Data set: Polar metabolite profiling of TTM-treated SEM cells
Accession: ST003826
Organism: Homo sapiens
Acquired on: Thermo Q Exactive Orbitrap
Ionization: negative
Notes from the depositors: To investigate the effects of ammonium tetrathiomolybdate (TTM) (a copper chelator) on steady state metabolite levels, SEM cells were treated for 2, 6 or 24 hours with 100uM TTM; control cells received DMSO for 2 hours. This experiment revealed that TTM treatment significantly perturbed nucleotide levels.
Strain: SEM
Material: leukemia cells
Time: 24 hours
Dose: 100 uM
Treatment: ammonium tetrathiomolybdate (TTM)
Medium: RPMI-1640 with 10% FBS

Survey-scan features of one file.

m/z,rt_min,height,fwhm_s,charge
94.980,0.05,7.3e6,6,-
94.980,1.15,9.3e6,7,-
194.905,1.29,6.0e6,74,-
885.553,1.37,6.7e6,13,1
94.980,1.43,9.0e6,20,-
846.590,1.47,4.3e6,41,1
325.184,1.47,4.0e6,21,1
336.327,1.47,3.6e6,21,1
283.264,1.49,7.7e6,25,1
311.168,1.49,4.1e6,18,1
374.245,1.51,5.6e6,21,1
820.573,1.51,5.1e6,44,1
847.004,1.54,3.1e7,15,1
306.985,1.54,2.5e7,21,1
350.975,1.54,2.4e7,20,1
255.232,1.54,1.0e7,24,1
422.996,1.56,4.0e8,21,1
379.006,1.56,3.5e8,20,1
226.017,1.56,1.1e8,22,1
153.996,1.56,7.5e7,17,1
333.013,1.56,3.7e7,20,1
242.012,1.56,2.5e7,20,1
364.984,1.56,5.1e6,25,1
349.008,1.56,5.0e6,20,-
265.028,1.56,3.8e6,20,-
454.967,1.58,6.9e6,28,1
332.005,1.58,6.5e6,20,-
347.034,1.58,5.5e6,16,1
485.991,1.58,3.9e6,38,-
549.958,1.66,4.9e6,31,1
293.175,1.66,4.1e6,44,-
192.048,1.79,3.6e6,27,1
547.961,1.87,1.3e7,31,-
197.009,2.16,4.0e6,14,1
120.999,2.20,5.9e6,6,-
155.985,2.28,1.2e7,15,1
161.035,2.29,4.2e6,15,1
153.996,2.35,1.8e7,20,-
646.986,2.37,1.1e7,23,1
170.001,2.56,8.3e6,15,1
